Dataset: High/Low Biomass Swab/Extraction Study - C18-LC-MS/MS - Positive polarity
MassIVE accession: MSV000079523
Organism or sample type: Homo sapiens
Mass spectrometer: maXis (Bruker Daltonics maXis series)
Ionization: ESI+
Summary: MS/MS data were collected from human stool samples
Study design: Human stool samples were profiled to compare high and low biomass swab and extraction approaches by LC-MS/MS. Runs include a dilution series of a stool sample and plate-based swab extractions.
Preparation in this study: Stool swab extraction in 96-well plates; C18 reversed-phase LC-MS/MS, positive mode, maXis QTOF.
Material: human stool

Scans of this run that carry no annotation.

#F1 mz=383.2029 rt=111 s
{"ions": [[99.0517,223],[181.0822,297],[183.1014,517],[221.0751,367],[223.0944,1000],[224.1067,260],[225.1073,800],[296.0959,227],[298.1109,237],[335.6813,240]]}

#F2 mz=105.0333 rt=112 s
{"ions": [[77.0383,419],[84.9593,297],[99.0280,527],[105.0318,1000]]}

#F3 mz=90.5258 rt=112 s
{"ions": [[79.0178,395],[87.0040,395],[88.0221,1000]]}

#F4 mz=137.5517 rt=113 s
{"ions": [[91.0519,794],[95.0504,706],[108.0342,1000],[115.9997,780],[118.9649,603],[119.9776,780],[120.9771,824],[122.0356,824],[133.0212,868],[135.8335,603]]}

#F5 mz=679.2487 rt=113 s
{"ions": [[235.0853,159],[282.9172,179],[337.1021,626],[338.1101,275],[359.0599,165],[365.0826,162],[365.1357,1000],[366.1335,527],[368.1394,176],[421.1053,168]]}

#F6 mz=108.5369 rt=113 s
{"ions": [[86.9982,1000],[88.0212,985],[88.9544,697],[95.0330,955],[95.0795,121],[97.0300,833]]}

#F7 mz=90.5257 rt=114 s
{"ions": [[76.5174,1000],[79.0176,634],[81.5310,537],[88.0218,707]]}

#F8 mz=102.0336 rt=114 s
{"ions": [[79.0174,744],[88.0235,1000],[91.0443,161],[97.0286,296],[97.9723,164]]}

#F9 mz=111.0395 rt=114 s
{"ions": [[74.9361,476],[79.0176,476],[87.0038,500],[88.0223,1000],[88.0659,97],[97.0300,637],[99.0124,444],[100.0137,452],[108.0177,500]]}

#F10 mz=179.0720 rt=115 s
{"ions": [[103.0265,638],[127.0565,892],[128.0423,706],[137.0626,677],[140.0552,725],[143.1102,569],[157.0596,853],[161.0134,539],[168.0802,1000],[170.0813,618]]}

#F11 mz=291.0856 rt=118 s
{"ions": [[105.0317,643],[111.0472,663],[139.0376,1000],[140.0528,714],[165.0523,684],[174.0215,663],[189.1691,684],[229.0791,684],[244.0685,704],[255.0693,755]]}

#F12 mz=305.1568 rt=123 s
{"ions": [[207.0431,104],[220.0843,128],[221.0824,113],[257.0033,105],[257.0671,105],[271.1533,104],[295.1281,107],[303.1066,160],[303.1434,107],[305.1585,1000]]}

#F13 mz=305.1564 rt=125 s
{"ions": [[138.0650,83],[166.0576,99],[175.0642,87],[207.0576,98],[213.1119,83],[217.0728,170],[230.1033,94],[251.1345,94],[267.1968,90],[305.1583,1000]]}

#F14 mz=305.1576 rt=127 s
{"ions": [[124.0778,82],[127.0788,78],[137.0605,220],[153.0908,79],[171.0287,77],[205.0677,84],[209.0765,83],[228.0721,77],[261.0637,102],[305.1573,1000]]}

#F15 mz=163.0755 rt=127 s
{"ions": [[80.0619,296],[105.0279,296],[139.0536,287],[139.9817,462],[145.0374,296],[149.0514,282],[151.0851,287],[152.0495,605],[153.0515,547],[163.0733,1000]]}

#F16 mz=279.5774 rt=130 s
{"ions": [[99.0793,477],[135.0489,483],[149.0264,1000],[151.0729,537],[167.0696,517],[169.0531,497],[181.0625,636],[223.0518,801],[259.0560,715],[268.0700,749]]}

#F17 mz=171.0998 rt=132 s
{"ions": [[111.0861,60],[127.1148,30],[134.0090,33],[135.0814,44],[142.0583,43],[148.0387,31],[150.0538,35],[151.0479,36],[160.0387,31],[171.1002,1000]]}

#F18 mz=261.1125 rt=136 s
{"ions": [[119.0885,142],[161.0733,181],[174.0897,144],[215.0902,157],[219.0602,148],[227.0944,188],[242.0724,142],[242.1766,233],[243.1199,192],[261.1137,1000]]}

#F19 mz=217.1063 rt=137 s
{"ions": [[139.0770,626],[140.0835,340],[151.0364,412],[154.0938,336],[164.0730,378],[181.0825,332],[181.1252,391],[183.0993,407],[199.0977,466],[217.1049,1000]]}

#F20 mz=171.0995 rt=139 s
{"ions": [[99.9580,62],[125.0950,89],[127.0811,74],[135.0767,65],[142.0930,94],[153.0901,99],[156.0595,75],[160.0763,68],[168.0775,79],[171.0997,1000]]}

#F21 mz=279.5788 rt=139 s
{"ions": [[149.0243,138],[153.0542,125],[170.0577,147],[185.0802,195],[189.0599,134],[195.8890,122],[221.0779,150],[232.0608,266],[259.0665,1000],[268.0695,560]]}

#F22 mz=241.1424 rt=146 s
{"ions": [[140.0552,201],[155.1073,226],[162.0698,223],[165.0901,326],[196.1007,185],[201.0484,209],[209.0594,280],[223.0939,261],[225.1480,204],[241.1412,1000]]}

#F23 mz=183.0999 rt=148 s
{"ions": [[97.9669,402],[99.0577,251],[113.9638,254],[125.0609,232],[141.9566,197],[151.0731,205],[159.9672,394],[165.0927,394],[167.1133,199],[183.0997,1000]]}

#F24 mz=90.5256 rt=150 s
{"ions": [[77.7678,26],[87.0038,408],[88.0226,1000]]}

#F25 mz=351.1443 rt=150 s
{"ions": [[95.0524,173],[107.0899,183],[154.0815,194],[185.0898,162],[209.0786,181],[239.0233,194],[283.0966,200],[315.1258,317],[334.1302,167],[349.1842,1000]]}

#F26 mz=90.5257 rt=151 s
{"ions": [[76.5157,432],[79.0174,1000],[80.6484,166],[87.7286,108],[88.0244,906],[90.5252,295]]}

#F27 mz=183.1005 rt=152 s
{"ions": [[78.0679,377],[97.9675,429],[109.1012,406],[125.0617,425],[134.0552,368],[143.0594,392],[150.0669,335],[159.0669,335],[165.0884,387],[183.0985,1000]]}

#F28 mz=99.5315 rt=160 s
{"ions": [[88.0249,1000]]}

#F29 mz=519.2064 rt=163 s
{"ions": [[133.0862,548],[145.0493,754],[163.0594,564],[181.0500,871],[182.0547,544],[213.1128,786],[231.0516,561],[281.1322,532],[283.1465,520],[503.3079,1000]]}

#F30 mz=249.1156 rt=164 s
{"ions": [[111.0836,135],[157.0861,183],[167.1071,317],[175.0968,329],[185.1182,199],[195.0977,140],[203.1293,139],[213.1130,672],[231.1234,656],[249.1149,1000]]}

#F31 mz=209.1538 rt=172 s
{"ions": [[99.0432,350],[105.0335,300],[133.0969,342],[149.0575,1000],[151.1139,316],[175.1091,376],[191.1021,327],[191.1421,399],[193.1211,380],[209.1540,765]]}

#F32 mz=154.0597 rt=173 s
{"ions": [[83.0876,135],[93.0336,114],[95.0872,125],[105.0483,129],[107.0272,112],[108.0858,110],[111.0828,131],[127.0399,141],[137.1000,143],[154.0590,1000]]}

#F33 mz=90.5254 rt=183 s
{"ions": [[75.0135,876],[87.0000,155],[88.0235,1000]]}

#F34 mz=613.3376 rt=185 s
{"ions": [[181.0471,105],[267.1564,362],[268.1600,108],[351.1778,253],[355.1425,106],[367.1747,136],[367.2075,217],[369.2221,134],[389.1481,138],[613.3416,1000]]}

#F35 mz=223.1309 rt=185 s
{"ions": [[144.0048,76],[147.1159,85],[149.1024,73],[163.1116,116],[165.0815,113],[192.0898,86],[202.0699,77],[207.1386,72],[209.0334,68],[223.1310,1000]]}

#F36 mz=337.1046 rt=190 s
{"ions": [[109.0637,213],[118.0493,141],[124.0734,181],[177.1188,164],[188.0742,143],[210.0522,188],[241.0763,231],[319.1150,175],[321.2793,144],[337.1046,1000]]}

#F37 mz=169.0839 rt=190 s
{"ions": [[85.0289,611],[105.0666,496],[106.0351,669],[123.0798,1000],[125.0998,711],[146.0688,512],[148.0604,529],[153.0909,719],[159.0667,595],[169.0845,868]]}

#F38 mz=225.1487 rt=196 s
{"ions": [[99.0458,178],[103.0548,119],[113.0994,127],[121.1016,187],[137.0964,138],[187.0804,119],[207.1410,298],[209.1219,157],[209.1523,143],[225.1457,1000]]}

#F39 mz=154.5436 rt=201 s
{"ions": [[100.9912,135],[105.0331,1000],[106.0334,87],[107.0486,72],[109.1011,151],[124.0446,63],[134.9750,60],[143.0380,75],[145.0158,253],[152.0417,171]]}

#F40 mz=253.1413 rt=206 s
{"ions": [[87.0446,457],[125.0964,457],[167.0661,450],[209.1657,450],[225.0798,479],[236.1808,457],[237.1106,729],[243.0824,457],[248.0814,464],[253.1409,1000]]}

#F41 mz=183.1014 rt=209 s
{"ions": [[99.0803,294],[123.0817,458],[123.1207,298],[137.0990,395],[141.9604,416],[152.0643,344],[156.1339,458],[159.9676,323],[165.0859,424],[183.0989,1000]]}

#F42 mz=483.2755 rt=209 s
{"ions": [[89.0601,819],[133.0858,1000],[144.0788,772],[155.0998,591],[166.0904,504],[177.1114,634],[199.1261,508],[232.1265,894],[365.1251,862],[481.2538,713]]}

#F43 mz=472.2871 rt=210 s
{"ions": [[89.0608,752],[133.0845,1000],[149.0661,379],[164.1035,341],[177.1135,581],[221.1371,635],[233.0768,281],[261.1095,392],[298.1313,319],[449.1523,335]]}

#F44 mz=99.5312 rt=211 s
{"ions": [[77.9993,855],[82.0722,895],[88.0230,1000]]}

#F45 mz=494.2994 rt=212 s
{"ions": [[89.0597,507],[111.0808,260],[133.0868,1000],[151.0387,403],[155.0978,564],[177.1127,948],[199.1251,304],[221.1362,422],[233.0763,277],[265.1704,296]]}

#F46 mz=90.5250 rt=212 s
{"ions": [[79.0179,492],[88.0224,1000],[90.5261,410]]}

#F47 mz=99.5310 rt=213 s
{"ions": [[87.0094,488],[88.0228,1000],[97.0260,837]]}

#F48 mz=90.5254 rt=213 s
{"ions": [[79.0192,503],[87.9148,65],[88.0242,1000]]}

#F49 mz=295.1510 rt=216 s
{"ions": [[107.0850,756],[113.0592,477],[179.0005,541],[189.1282,576],[235.1273,651],[241.0733,477],[259.1672,546],[261.1092,477],[293.1722,535],[295.1534,1000]]}

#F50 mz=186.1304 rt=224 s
{"ions": [[89.0416,295],[114.0315,345],[122.1027,373],[123.1203,336],[139.1107,573],[149.0950,450],[163.1157,641],[174.0764,300],[181.1250,509],[186.1284,1000]]}

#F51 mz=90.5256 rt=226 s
{"ions": [[79.0192,539],[88.0043,264],[88.0221,1000]]}

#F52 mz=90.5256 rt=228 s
{"ions": [[75.0101,457],[76.5122,343],[79.0176,593],[85.5209,279],[88.0224,1000],[88.5274,500],[90.5233,343]]}

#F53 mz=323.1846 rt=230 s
{"ions": [[113.0610,259],[114.0910,324],[119.0855,386],[209.1513,336],[227.0733,262],[237.0799,313],[246.0999,444],[307.1850,328],[316.6561,282],[323.1872,1000]]}

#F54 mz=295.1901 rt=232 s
{"ions": [[145.0229,414],[165.9371,443],[186.0888,414],[192.0731,454],[209.1158,1000],[244.1169,396],[264.1245,425],[284.1051,425],[293.1988,454],[295.1941,799]]}

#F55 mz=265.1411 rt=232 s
{"ions": [[123.0390,126],[137.1013,146],[200.0878,126],[205.0852,142],[222.1063,138],[229.1518,124],[242.0401,197],[243.0965,134],[249.1516,183],[265.1404,1000]]}

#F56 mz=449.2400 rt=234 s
{"ions": [[167.0674,654],[171.1006,733],[227.1267,1000],[245.1371,740],[393.2323,733],[411.2002,627],[429.2075,613],[431.2232,687],[447.1937,787],[447.2350,767]]}

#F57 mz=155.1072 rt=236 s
{"ions": [[95.0876,308],[99.0459,164],[109.1000,275],[113.0945,178],[114.8738,158],[131.0562,178],[133.0554,222],[138.0692,211],[145.0612,300],[155.1042,1000]]}

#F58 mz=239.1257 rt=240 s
{"ions": [[85.1059,110],[105.0334,153],[135.1166,189],[163.0755,1000],[164.0797,128],[206.0888,110],[211.0648,117],[221.1889,112],[223.1299,120],[239.1241,514]]}

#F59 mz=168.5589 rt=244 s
{"ions": [[97.0671,525],[101.0103,655],[105.0325,1000],[107.0877,432],[125.0385,432],[153.9850,561],[157.0514,719],[164.0932,554],[166.0546,439],[167.0403,425]]}

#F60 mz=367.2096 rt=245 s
{"ions": [[119.0907,469],[173.1178,332],[272.1957,384],[277.2143,347],[350.1957,306],[350.2282,395],[365.1371,687],[365.1983,668],[365.2359,391],[367.2096,1000]]}
